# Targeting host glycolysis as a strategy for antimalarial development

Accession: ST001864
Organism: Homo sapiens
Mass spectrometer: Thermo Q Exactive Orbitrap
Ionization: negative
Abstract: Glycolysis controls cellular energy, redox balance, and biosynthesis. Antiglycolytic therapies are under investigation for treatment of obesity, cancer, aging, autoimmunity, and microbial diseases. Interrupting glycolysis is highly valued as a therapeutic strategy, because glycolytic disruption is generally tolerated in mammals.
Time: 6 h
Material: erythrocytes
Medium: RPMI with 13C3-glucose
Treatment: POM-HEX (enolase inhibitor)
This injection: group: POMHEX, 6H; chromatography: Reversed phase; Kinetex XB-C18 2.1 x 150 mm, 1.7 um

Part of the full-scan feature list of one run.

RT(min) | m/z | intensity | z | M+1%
0.08 | 68.012 | 1.4e6 | - | -
0.08 | 85.003 | 7.6e5 | - | -
0.08 | 98.023 | 6.7e5 | - | -
0.08 | 72.991 | 4.3e5 | - | -
0.08 | 74.023 | 2.2e5 | - | -
0.08 | 136.050 | 9.3e4 | - | -
0.11 | 60.015 | 1.3e6 | - | -
0.15 | 74.023 | 2.2e5 | - | -
0.16 | 237.973 | 9.3e3 | - | -
0.17 | 136.050 | 8.5e4 | - | -
0.20 | 68.012 | 1.1e6 | - | -
0.21 | 60.015 | 1.3e6 | - | -
0.23 | 75.007 | 7.3e5 | - | -
0.23 | 112.984 | 4.8e5 | - | -
0.23 | 74.023 | 2.3e5 | - | -
0.23 | 134.895 | 1.0e4 | - | -
0.23 | 142.013 | 8.7e3 | - | -
0.24 | 136.015 | 2.0e4 | - | -
0.25 | 60.015 | 1.4e6 | - | -
0.25 | 173.081 | 8.8e3 | - | -
0.26 | 68.012 | 1.4e6 | - | -
0.26 | 98.023 | 6.8e5 | - | -
0.26 | 137.053 | 8.9e3 | - | -
0.28 | 88.047 | 9.1e3 | - | -
0.29 | 60.016 | 1.3e6 | 1 | 1
0.29 | 68.012 | 1.2e6 | - | -
0.29 | 83.023 | 1.0e6 | - | -
0.29 | 136.015 | 1.5e4 | - | -
0.32 | 91.028 | 9.9e4 | - | -
0.32 | 136.050 | 8.7e4 | - | -
0.33 | 85.003 | 7.6e5 | - | -
0.33 | 75.007 | 7.3e5 | - | -
0.33 | 270.942 | 1.1e4 | - | -
0.33 | 237.973 | 9.4e3 | - | -
0.34 | 102.062 | 9.6e3 | - | -
0.34 | 250.144 | 8.8e3 | - | -
0.36 | 60.015 | 1.5e6 | - | -
0.36 | 68.012 | 1.5e6 | - | -
0.36 | 74.023 | 2.4e5 | - | -
0.38 | 154.995 | 9.1e3 | - | -
0.40 | 136.050 | 1.0e5 | - | -
0.40 | 210.920 | 8.9e3 | - | -
0.40 | 127.075 | 8.7e3 | - | -
0.41 | 68.012 | 1.5e6 | - | -
0.41 | 116.927 | 1.2e6 | - | -
0.41 | 83.023 | 1.2e6 | - | -
0.41 | 85.003 | 8.3e5 | - | -
0.41 | 75.007 | 7.8e5 | - | -
0.41 | 98.023 | 7.4e5 | - | -
0.41 | 72.991 | 4.4e5 | - | -
0.41 | 74.023 | 2.4e5 | - | -
0.41 | 91.028 | 1.0e5 | - | -
0.41 | 118.925 | 2.5e4 | - | -
0.41 | 60.018 | 2.4e4 | - | -
0.41 | 136.015 | 1.5e4 | - | -
0.41 | 159.014 | 1.2e4 | - | -
0.41 | 137.045 | 1.1e4 | - | -
0.41 | 237.974 | 9.6e3 | - | -
0.41 | 129.065 | 9.1e3 | - | -
0.45 | 112.984 | 5.1e5 | - | -
0.45 | 60.018 | 2.4e4 | - | -
0.45 | 95.978 | 9.3e3 | - | -
0.46 | 91.028 | 1.0e5 | - | -
0.49 | 74.023 | 2.3e5 | - | -
0.52 | 83.023 | 1.1e6 | - | -
0.52 | 75.007 | 7.2e5 | - | -
0.58 | 68.012 | 1.3e6 | - | -
0.58 | 83.023 | 1.1e6 | - | -
0.58 | 136.050 | 8.7e4 | - | -
0.58 | 136.015 | 1.4e4 | - | -
0.60 | 75.007 | 7.1e5 | - | -
0.61 | 91.028 | 9.3e4 | - | -
0.61 | 208.061 | 1.0e4 | - | -
0.62 | 60.016 | 1.2e6 | - | -
0.65 | 203.081 | 2.7e5 | - | -
0.65 | 137.045 | 1.2e4 | - | -
0.65 | 60.017 | 1.1e4 | - | -
0.65 | 269.248 | 1.1e4 | - | -
0.69 | 60.015 | 1.3e6 | - | -
0.71 | 204.085 | 3.4e4 | - | -
0.73 | 60.015 | 1.3e6 | - | -
0.73 | 152.045 | 5.5e4 | - | -
0.73 | 116.049 | 1.3e4 | - | -
0.74 | 85.003 | 7.3e5 | - | -
0.74 | 136.050 | 8.5e4 | - | -
0.75 | 228.204 | 1.0e4 | - | -
0.75 | 106.917 | 8.7e3 | - | -
0.79 | 68.012 | 1.4e6 | - | -
0.79 | 83.023 | 1.2e6 | - | -
0.79 | 92.024 | 2.6e5 | - | -
0.79 | 74.023 | 2.6e5 | - | -
0.79 | 91.028 | 9.7e4 | - | -
0.79 | 136.050 | 8.9e4 | - | -
0.79 | 152.045 | 5.1e4 | - | -
0.81 | 237.973 | 1.5e4 | - | -
0.81 | 144.040 | 8.6e3 | - | -
0.83 | 61.019 | 1.7e4 | - | -
0.89 | 68.012 | 1.4e6 | - | -
0.89 | 85.003 | 8.0e5 | - | -
0.89 | 75.007 | 7.5e5 | - | -
0.89 | 98.023 | 6.8e5 | - | -
0.89 | 91.028 | 1.0e5 | - | -
0.89 | 200.103 | 1.0e4 | - | -
0.89 | 256.995 | 9.0e3 | - | -
0.90 | 72.991 | 4.5e5 | - | -
0.90 | 137.045 | 1.1e4 | - | -
0.91 | 60.016 | 1.1e6 | - | -
0.91 | 83.023 | 9.9e5 | - | -
0.95 | 85.003 | 7.9e5 | - | -
0.95 | 98.023 | 6.8e5 | - | -
0.95 | 136.050 | 8.6e4 | - | -
0.95 | 188.971 | 8.8e3 | - | -
0.95 | 187.096 | 8.8e3 | - | -
0.95 | 178.971 | 8.7e3 | - | -
0.97 | 60.015 | 1.6e6 | - | -
0.97 | 144.065 | 9.2e3 | - | -
0.99 | 145.049 | 1.1e4 | - | -
1.01 | 60.015 | 1.4e6 | - | -
1.02 | 237.973 | 1.0e4 | - | -
1.02 | 202.025 | 8.9e3 | - | -
1.03 | 85.003 | 7.3e5 | - | -
1.05 | 68.012 | 1.4e6 | - | -
1.05 | 83.023 | 1.1e6 | - | -
1.05 | 75.007 | 7.6e5 | - | -
1.05 | 98.023 | 6.4e5 | - | -
1.05 | 74.023 | 2.3e5 | - | -
1.05 | 108.019 | 1.5e5 | - | -
1.05 | 191.073 | 8.7e3 | - | -
1.06 | 60.018 | 2.9e4 | - | -
1.07 | 83.023 | 9.7e5 | - | -
1.08 | 85.003 | 7.1e5 | - | -
1.08 | 75.007 | 7.0e5 | - | -
1.08 | 89.023 | 6.3e5 | - | -
1.08 | 611.144 | 1.1e5 | 1 | 24
1.08 | 305.068 | 9.6e4 | 2 | 20
1.08 | 354.061 | 7.5e4 | - | -
1.08 | 338.066 | 2.6e4 | - | -
1.10 | 211.928 | 7.4e4 | - | -
1.11 | 134.893 | 7.6e6 | - | -
1.11 | 136.890 | 2.4e6 | - | -
1.11 | 135.893 | 8.4e5 | - | -
1.11 | 197.807 | 7.1e5 | - | -
1.11 | 92.926 | 4.0e5 | - | -
1.11 | 132.899 | 3.9e5 | - | -
1.11 | 137.890 | 2.9e5 | - | -
1.11 | 203.066 | 1.2e5 | - | -
1.11 | 102.054 | 9.8e4 | - | -
1.11 | 425.080 | 9.4e4 | - | -
1.11 | 217.082 | 5.5e4 | - | -
1.11 | 210.930 | 4.3e4 | - | -
1.11 | 272.088 | 4.2e4 | - | -
1.12 | 132.029 | 4.4e6 | 1 | 5
1.12 | 195.050 | 4.2e6 | 1 | 7
1.12 | 146.044 | 3.7e6 | 1 | 5
1.12 | 163.839 | 9.4e5 | - | -
1.12 | 165.836 | 9.0e5 | - | -
1.12 | 191.055 | 5.5e5 | - | -
1.12 | 162.841 | 4.8e5 | - | -
1.12 | 165.039 | 4.5e5 | - | -
1.12 | 164.838 | 4.0e5 | - | -
1.12 | 167.833 | 2.9e5 | - | -
1.12 | 290.088 | 2.6e5 | - | -
1.12 | 189.988 | 2.0e5 | - | -
1.12 | 105.018 | 1.7e5 | - | -
1.12 | 204.003 | 1.7e5 | - | -
1.12 | 166.834 | 1.6e5 | - | -
1.12 | 133.013 | 1.3e5 | - | -
1.12 | 259.022 | 1.3e5 | - | -
1.12 | 99.924 | 1.2e5 | - | -
1.12 | 115.002 | 1.1e5 | - | -
1.12 | 147.028 | 8.1e4 | - | -
1.12 | 262.032 | 7.8e4 | - | -
1.12 | 250.093 | 6.9e4 | - | -
1.12 | 317.146 | 6.3e4 | - | -
1.12 | 209.066 | 5.4e4 | - | -
1.12 | 261.037 | 4.2e4 | - | -
1.12 | 171.040 | 4.1e4 | - | -
1.12 | 108.028 | 3.5e4 | - | -
1.12 | 242.078 | 2.1e4 | - | -
1.13 | 152.882 | 9.4e5 | - | -
1.13 | 150.885 | 9.3e5 | - | -
1.13 | 104.034 | 3.5e5 | - | -
1.13 | 191.984 | 7.4e4 | - | -
1.13 | 88.986 | 6.6e4 | - | -
1.14 | 92.926 | 1.5e7 | - | -
1.14 | 94.923 | 9.7e6 | - | -
1.14 | 96.920 | 1.6e6 | - | -
1.14 | 284.774 | 1.1e6 | - | -
1.14 | 300.748 | 9.4e5 | - | -
1.14 | 302.746 | 6.8e5 | - | -
1.14 | 298.751 | 5.3e5 | - | -
1.14 | 226.815 | 5.1e5 | - | -
1.14 | 131.045 | 4.6e5 | - | -
1.14 | 112.894 | 4.5e5 | - | -
1.14 | 168.856 | 4.2e5 | - | -
1.14 | 224.818 | 4.1e5 | - | -
1.14 | 166.859 | 3.8e5 | - | -
1.14 | 242.790 | 3.6e5 | - | -
1.14 | 228.813 | 2.9e5 | - | -
1.14 | 184.830 | 1.7e5 | - | -
1.14 | 189.004 | 9.9e4 | - | -
1.15 | 108.900 | 4.8e6 | - | -
1.15 | 102.955 | 3.5e6 | - | -
1.15 | 110.897 | 3.1e6 | - | -
1.15 | 146.982 | 1.9e6 | - | -
1.15 | 112.984 | 1.5e6 | - | -
1.15 | 118.929 | 1.2e6 | - | -
1.15 | 104.952 | 1.1e6 | - | -
1.15 | 157.010 | 1.1e6 | - | -
1.15 | 201.037 | 6.4e5 | - | -
1.15 | 148.979 | 6.3e5 | - | -
1.15 | 203.019 | 5.2e5 | - | -
1.15 | 162.956 | 4.4e5 | - | -
1.15 | 120.926 | 3.7e5 | - | -
1.15 | 149.992 | 3.7e5 | - | -
1.15 | 128.958 | 3.4e5 | - | -
1.15 | 160.021 | 2.0e5 | - | -
1.15 | 258.764 | 1.9e5 | - | -
1.15 | 274.866 | 1.8e5 | - | -
1.15 | 266.834 | 1.7e5 | - | -
1.15 | 184.959 | 1.7e5 | - | -
1.15 | 356.869 | 1.7e5 | - | -
1.15 | 218.993 | 1.7e5 | - | -
1.15 | 348.837 | 1.6e5 | - | -
1.15 | 205.017 | 1.4e5 | - | -
1.15 | 346.840 | 1.4e5 | - | -
1.15 | 264.837 | 1.4e5 | - | -
1.15 | 358.866 | 1.4e5 | - | -
1.15 | 276.863 | 1.4e5 | - | -
1.15 | 364.811 | 1.3e5 | - | -
1.15 | 190.904 | 1.1e5 | - | -
1.15 | 332.863 | 9.7e4 | - | -
1.15 | 189.040 | 7.8e4 | - | -
1.17 | 89.023 | 2.5e7 | 1 | 6
1.17 | 218.042 | 1.0e7 | 1 | 4
1.17 | 215.032 | 9.3e6 | 1 | 6
1.17 | 116.971 | 6.4e6 | 1 | 2
1.17 | 127.000 | 5.9e6 | 1 | 3
1.17 | 92.033 | 5.5e6 | - | -
1.17 | 145.060 | 3.1e6 | 1 | 7
1.17 | 132.945 | 2.5e6 | - | -
1.17 | 142.974 | 1.9e6 | 1 | 4
1.17 | 171.026 | 1.8e6 | 1 | 7
1.17 | 272.097 | 1.7e6 | 1 | 8
1.17 | 87.007 | 1.5e6 | 1 | 12
1.17 | 128.034 | 1.4e6 | 1 | 5
1.17 | 269.087 | 1.2e6 | 1 | 13
1.17 | 228.071 | 9.9e5 | - | -
1.17 | 225.061 | 9.1e5 | 1 | 9
1.17 | 134.942 | 9.0e5 | - | -
1.17 | 124.006 | 4.0e5 | - | -
1.17 | 209.003 | 3.3e5 | - | -
1.17 | 187.000 | 3.2e5 | - | -
1.17 | 174.036 | 3.1e5 | - | -
1.17 | 227.064 | 3.0e5 | - | -
1.17 | 282.936 | 3.0e5 | - | -
1.17 | 275.107 | 2.9e5 | - | -
1.17 | 312.926 | 2.8e5 | - | -
1.17 | 296.952 | 2.7e5 | - | -
1.17 | 224.977 | 2.5e5 | - | -
1.17 | 74.023 | 2.5e5 | - | -
1.17 | 288.882 | 2.4e5 | - | -
1.17 | 213.048 | 2.4e5 | - | -
1.17 | 198.974 | 2.3e5 | - | -
1.17 | 298.910 | 2.2e5 | - | -
1.17 | 291.007 | 2.2e5 | - | -
1.17 | 306.981 | 2.1e5 | - | -
1.17 | 272.908 | 2.0e5 | - | -
1.17 | 394.929 | 2.0e5 | - | -
1.17 | 96.007 | 1.9e5 | - | -
1.17 | 380.913 | 1.8e5 | - | -
1.17 | 200.932 | 1.8e5 | - | -
1.17 | 370.884 | 1.7e5 | - | -
1.17 | 172.984 | 1.6e5 | - | -
1.17 | 274.905 | 1.4e5 | - | -
1.17 | 152.045 | 1.4e5 | - | -
1.17 | 280.978 | 1.4e5 | - | -
1.17 | 186.037 | 1.4e5 | - | -
1.17 | 388.856 | 1.4e5 | - | -
1.17 | 364.939 | 1.4e5 | - | -
1.17 | 290.879 | 1.3e5 | - | -
1.17 | 314.923 | 1.3e5 | - | -
1.17 | 129.018 | 1.3e5 | - | -
1.17 | 386.858 | 1.2e5 | - | -
1.17 | 404.958 | 1.2e5 | - | -
1.17 | 304.856 | 1.1e5 | - | -
1.17 | 378.955 | 1.0e5 | - | -
1.17 | 396.887 | 1.0e5 | - | -
1.17 | 267.072 | 9.4e4 | - | -
1.17 | 216.946 | 9.2e4 | - | -
1.17 | 200.972 | 9.2e4 | - | -
1.17 | 468.861 | 8.2e4 | - | -
1.17 | 328.135 | 8.1e4 | - | -
1.18 | 237.091 | 8.6e7 | 1 | 9
1.18 | 141.015 | 1.2e7 | 1 | 5
1.18 | 182.065 | 5.3e6 | 1 | 4
1.18 | 179.055 | 4.9e6 | 1 | 7
1.18 | 319.094 | 4.7e6 | 1 | 11
1.18 | 335.068 | 3.9e6 | 1 | 10
1.18 | 311.024 | 3.5e6 | 1 | 8
1.18 | 61.987 | 3.3e6 | - | -
1.18 | 295.050 | 3.0e6 | - | -
1.18 | 306.076 | 1.8e6 | 1 | 10
1.18 | 235.075 | 1.7e6 | 1 | 8
1.18 | 305.078 | 1.6e6 | - | -
1.18 | 321.052 | 1.4e6 | 1 | 9
1.18 | 71.012 | 1.3e6 | 1 | 11
1.18 | 297.046 | 1.0e6 | - | -
1.18 | 161.044 | 9.4e5 | 1 | 6
1.18 | 164.054 | 8.8e5 | - | -
1.18 | 119.033 | 8.6e5 | - | -
1.18 | 242.087 | 7.9e5 | - | -
1.18 | 497.171 | 7.6e5 | - | -
1.18 | 116.033 | 7.5e5 | - | -
1.18 | 113.023 | 7.2e5 | - | -
1.18 | 101.023 | 7.1e5 | - | -
1.18 | 120.037 | 7.0e5 | - | -
1.18 | 122.974 | 7.0e5 | - | -
1.18 | 90.017 | 6.3e5 | - | -
1.18 | 238.089 | 5.7e5 | - | -
1.18 | 74.022 | 5.1e5 | - | -
1.18 | 223.019 | 4.9e5 | - | -
1.18 | 102.026 | 4.9e5 | - | -
1.18 | 143.033 | 4.8e5 | - | -
1.18 | 420.164 | 4.8e5 | - | -
1.18 | 417.154 | 4.6e5 | - | -
1.18 | 213.016 | 3.7e5 | - | -
1.18 | 349.105 | 3.7e5 | - | -
1.18 | 118.049 | 3.5e5 | - | -
1.18 | 401.097 | 3.5e5 | - | -
1.18 | 177.039 | 3.4e5 | - | -
1.18 | 393.027 | 3.4e5 | - | -
1.18 | 216.026 | 3.3e5 | - | -
1.18 | 180.049 | 3.2e5 | - | -
1.18 | 344.032 | 3.0e5 | - | -
1.18 | 130.049 | 2.8e5 | - | -
1.18 | 328.058 | 2.8e5 | - | -
1.18 | 403.055 | 2.5e5 | - | -
1.18 | 499.074 | 2.3e5 | - | -
1.18 | 122.043 | 2.3e5 | - | -
1.18 | 305.023 | 2.2e5 | - | -
1.18 | 61.019 | 2.1e5 | - | -
1.18 | 125.034 | 2.1e5 | - | -
1.18 | 409.000 | 2.0e5 | - | -
1.18 | 131.033 | 1.9e5 | - | -
1.18 | 181.070 | 1.8e5 | - | -
1.18 | 362.129 | 1.7e5 | - | -
1.18 | 149.044 | 1.6e5 | - | -
1.18 | 322.955 | 1.6e5 | - | -
1.18 | 410.903 | 1.4e5 | - | -
1.18 | 493.001 | 1.4e5 | - | -
1.18 | 395.023 | 1.4e5 | - | -
1.18 | 136.050 | 1.3e5 | - | -
1.18 | 315.018 | 1.3e5 | - | -
1.18 | 501.032 | 1.3e5 | - | -
1.18 | 134.043 | 1.2e5 | - | -
1.18 | 85.028 | 1.1e5 | - | -
1.18 | 388.984 | 1.1e5 | - | -
1.18 | 115.029 | 1.0e5 | - | -
1.18 | 298.949 | 9.9e4 | - | -
1.18 | 270.082 | 9.7e4 | - | -
1.18 | 151.051 | 9.7e4 | - | -
1.18 | 134.034 | 8.8e4 | - | -
1.18 | 396.926 | 8.5e4 | - | -
1.18 | 174.087 | 8.5e4 | - | -
1.18 | 484.930 | 7.3e4 | - | -
1.18 | 148.050 | 7.2e4 | - | -
1.18 | 131.000 | 4.9e4 | - | -
1.19 | 156.989 | 5.3e6 | 1 | 5
1.19 | 114.054 | 1.4e6 | - | -
1.19 | 88.039 | 1.1e6 | - | -
1.19 | 513.145 | 8.6e5 | - | -
1.19 | 417.071 | 6.6e5 | - | -
1.19 | 238.993 | 4.7e5 | - | -
1.19 | 130.061 | 4.5e5 | - | -
1.19 | 320.996 | 3.4e5 | - | -
1.19 | 336.971 | 3.4e5 | - | -
1.19 | 475.189 | 3.4e5 | - | -
1.19 | 491.004 | 2.9e5 | - | -
1.19 | 433.045 | 2.8e5 | - | -
1.19 | 515.048 | 2.8e5 | - | -
1.19 | 79.955 | 2.7e5 | - | -
1.19 | 173.103 | 2.3e5 | - | -
1.19 | 212.064 | 2.1e5 | - | -
1.19 | 254.967 | 1.9e5 | - | -
1.19 | 418.973 | 1.6e5 | - | -
1.19 | 571.104 | 1.5e5 | - | -
1.19 | 352.944 | 1.4e5 | - | -
1.19 | 434.947 | 1.4e5 | - | -
1.19 | 506.977 | 1.4e5 | - | -
1.19 | 403.000 | 1.3e5 | - | -
1.19 | 412.900 | 9.3e4 | - | -
1.19 | 213.085 | 8.5e4 | - | -
1.19 | 99.007 | 7.8e4 | - | -
1.20 | 94.979 | 4.5e6 | - | -
1.21 | 116.070 | 3.8e6 | 1 | 5
1.21 | 198.074 | 5.2e5 | - | -
1.21 | 256.059 | 4.6e5 | - | -
1.21 | 174.029 | 3.3e5 | - | -
1.21 | 384.956 | 3.2e5 | - | -
